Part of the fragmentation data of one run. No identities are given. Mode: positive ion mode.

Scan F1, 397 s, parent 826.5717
abundant [>20%]: 184.0733 | less abundant [5-20%]: 86.0970	125.0000	826.5746

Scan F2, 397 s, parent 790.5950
abundant [>20%]: 184.0733 | less abundant [5-20%]: 86.0970	125.0000	520.3397	758.5687 | low abundance [<5%]: 60.0815

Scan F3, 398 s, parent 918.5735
abundant [>20%]: 184.0733 | less abundant [5-20%]: 86.0970	125.0000	918.5751

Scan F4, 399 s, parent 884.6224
abundant [>20%]: 184.0733	826.5726 | less abundant [5-20%]: 86.0970	125.0000	827.5757

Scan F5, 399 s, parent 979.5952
abundant [>20%]: 184.0733 | less abundant [5-20%]: 86.0970	125.0000	185.0770

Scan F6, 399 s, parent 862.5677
abundant [>20%]: 184.0733 | less abundant [5-20%]: 86.0970	125.0000	862.5779

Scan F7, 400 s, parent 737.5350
abundant [>20%]: 184.0733 | less abundant [5-20%]: 86.0970	124.9999	554.4698	737.5351

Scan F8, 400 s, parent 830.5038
abundant [>20%]: 184.0733 | less abundant [5-20%]: 86.0970	125.0000	185.0769

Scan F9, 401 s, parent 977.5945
abundant [>20%]: 184.0732 | less abundant [5-20%]: 86.0970	125.0000	918.5732	919.5786	920.5728 | low abundance [<5%]: 185.0767

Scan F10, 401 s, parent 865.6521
abundant [>20%]: 184.0732 | less abundant [5-20%]: 86.0970	125.0000	185.0768

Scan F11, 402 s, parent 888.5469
abundant [>20%]: 86.0970	184.0733 | less abundant [5-20%]: 125.0000	185.0770	888.5413

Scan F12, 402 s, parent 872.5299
abundant [>20%]: 184.0733 | less abundant [5-20%]: 86.0970	125.0000	872.5323 | low abundance [<5%]: 185.0769

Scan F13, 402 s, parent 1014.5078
abundant [>20%]: 86.0970	184.0733 | less abundant [5-20%]: 125.0000	185.0769

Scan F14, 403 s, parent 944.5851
abundant [>20%]: 86.0970	184.0732 | less abundant [5-20%]: 125.0000	185.0765	944.5797 | low abundance [<5%]: 908.6119

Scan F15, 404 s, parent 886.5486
abundant [>20%]: 86.0970	184.0733 | less abundant [5-20%]: 125.0000	886.5509 | low abundance [<5%]: 185.0768	668.5951	828.5757

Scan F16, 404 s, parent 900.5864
abundant [>20%]: 86.0970	184.0733 | less abundant [5-20%]: 125.0000	900.5887

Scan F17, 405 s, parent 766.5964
abundant [>20%]: 184.0734 | less abundant [5-20%]: 86.0970	125.0000	496.3399

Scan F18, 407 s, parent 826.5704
abundant [>20%]: 86.0970	184.0733 | less abundant [5-20%]: 125.0000	826.5733

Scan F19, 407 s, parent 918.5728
abundant [>20%]: 184.0733 | less abundant [5-20%]: 86.0970	125.0000	918.5749

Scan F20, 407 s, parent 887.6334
abundant [>20%]: 86.0970	184.0733	668.5946 | less abundant [5-20%]: 125.0000	146.9818	185.0770	669.5995	828.5662 | low abundance [<5%]: 829.5735

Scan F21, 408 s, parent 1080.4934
abundant [>20%]: 86.0970	184.0733	1080.4989 | less abundant [5-20%]: 125.0000 | low abundance [<5%]: 185.0769

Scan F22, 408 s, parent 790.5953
abundant [>20%]: 86.0970	184.0733 | less abundant [5-20%]: 125.0000	520.3402	790.5883 | low abundance [<5%]: 60.0816	185.0769	606.5126

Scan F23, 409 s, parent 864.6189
abundant [>20%]: 184.0733 | less abundant [5-20%]: 86.0970	125.0000	806.5691 | low abundance [<5%]: 807.5726

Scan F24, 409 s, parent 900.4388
abundant [>20%]: 184.0732 | less abundant [5-20%]: 86.0970	124.9999	900.4333 | low abundance [<5%]: 185.0768

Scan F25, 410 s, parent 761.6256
abundant [>20%]: 184.0733 | less abundant [5-20%]: 86.0970	125.0000	703.5743

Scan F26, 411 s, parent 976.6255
abundant [>20%]: 184.0733	918.5741 | less abundant [5-20%]: 86.0970	125.0000	919.5772

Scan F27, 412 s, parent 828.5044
abundant [>20%]: 86.0970	184.0733 | less abundant [5-20%]: 125.0000	185.0769	828.4967

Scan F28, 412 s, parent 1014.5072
abundant [>20%]: 86.0970	184.0733 | less abundant [5-20%]: 125.0000	185.0770	1014.5112

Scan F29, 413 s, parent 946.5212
abundant [>20%]: 184.0733 | less abundant [5-20%]: 86.0970	125.0000	185.0771	946.5283

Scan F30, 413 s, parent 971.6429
abundant [>20%]: 184.0732	219.1741 | less abundant [5-20%]: 86.0970	125.0000	163.1116	203.1431	217.1582	219.1395	220.1778	234.1606	260.1635	307.1162	363.1776	525.2852	743.4523	799.5115	800.5125 | low abundance [<5%]: 178.1001	185.0767	346.1764

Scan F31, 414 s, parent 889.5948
abundant [>20%]: 184.0732 | less abundant [5-20%]: 86.0970	124.9999	185.0768 | low abundance [<5%]: 830.4982	831.5024

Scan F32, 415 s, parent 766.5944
abundant [>20%]: 184.0733 | less abundant [5-20%]: 86.0970	124.9999	496.3399 | low abundance [<5%]: 185.0768

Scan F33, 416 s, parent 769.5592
abundant [>20%]: 184.0732 | less abundant [5-20%]: 86.0970	125.0000

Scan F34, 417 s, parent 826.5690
abundant [>20%]: 184.0733 | less abundant [5-20%]: 86.0970	125.0000	826.5722

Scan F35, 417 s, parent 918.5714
abundant [>20%]: 184.0733	918.5750 | less abundant [5-20%]: 86.0970	125.0000

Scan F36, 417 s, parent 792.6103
abundant [>20%]: 184.0733 | less abundant [5-20%]: 86.0970	125.0000	522.3554

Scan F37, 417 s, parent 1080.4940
abundant [>20%]: 86.0970	184.0734	1080.4971 | less abundant [5-20%]: 125.0000

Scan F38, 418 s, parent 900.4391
abundant [>20%]: 184.0733 | less abundant [5-20%]: 86.0970	124.9999	900.4344 | low abundance [<5%]: 185.0769

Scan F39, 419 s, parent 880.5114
abundant [>20%]: 86.0970	184.0733 | less abundant [5-20%]: 125.0000	185.0769	880.5051

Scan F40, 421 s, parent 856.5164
abundant [>20%]: 184.0733 | less abundant [5-20%]: 86.0970	125.0000	185.0768	856.5126

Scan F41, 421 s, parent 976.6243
abundant [>20%]: 184.0733	918.5744 | less abundant [5-20%]: 86.0970	125.0000	919.5776

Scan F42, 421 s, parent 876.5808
abundant [>20%]: 86.0970	184.0733 | less abundant [5-20%]: 125.0000

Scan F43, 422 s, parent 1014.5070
abundant [>20%]: 86.0970	184.0733 | less abundant [5-20%]: 125.0000	185.0769	1014.5161

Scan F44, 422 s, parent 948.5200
abundant [>20%]: 184.0733 | less abundant [5-20%]: 86.0970	125.0000	948.5146 | low abundance [<5%]: 185.0769

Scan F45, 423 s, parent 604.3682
abundant [>20%]: 229.0012	427.2512	428.2525 | less abundant [5-20%]: 197.0116	198.9911	213.0062	214.9857	265.0737	281.0688	297.0634	569.3334 | low abundance [<5%]: 256.9782	279.0892

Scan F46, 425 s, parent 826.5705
abundant [>20%]: 184.0733 | less abundant [5-20%]: 86.0970	125.0000	826.5714

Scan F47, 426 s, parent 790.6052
abundant [>20%]: 184.0733 | less abundant [5-20%]: 86.0970	125.0000	732.5540	733.5566

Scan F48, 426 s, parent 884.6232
abundant [>20%]: 184.0733	826.5718 | less abundant [5-20%]: 86.0970	125.0000	827.5758

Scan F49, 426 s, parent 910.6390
abundant [>20%]: 184.0733 | less abundant [5-20%]: 86.0970	125.0000	852.5941 | low abundance [<5%]: 816.6110

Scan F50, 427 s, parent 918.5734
abundant [>20%]: 184.0733 | less abundant [5-20%]: 86.0970	125.0000	918.5740 | low abundance [<5%]: 185.0770

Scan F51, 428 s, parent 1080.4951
abundant [>20%]: 86.0970	184.0734	1080.4972 | less abundant [5-20%]: 125.0001 | low abundance [<5%]: 98.9846

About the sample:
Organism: Homo sapiens
Preparation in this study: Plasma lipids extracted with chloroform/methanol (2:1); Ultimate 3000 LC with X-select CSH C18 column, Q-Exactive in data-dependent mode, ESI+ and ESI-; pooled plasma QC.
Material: plasma
Extract: chloroform/methanol (2:1)
Project: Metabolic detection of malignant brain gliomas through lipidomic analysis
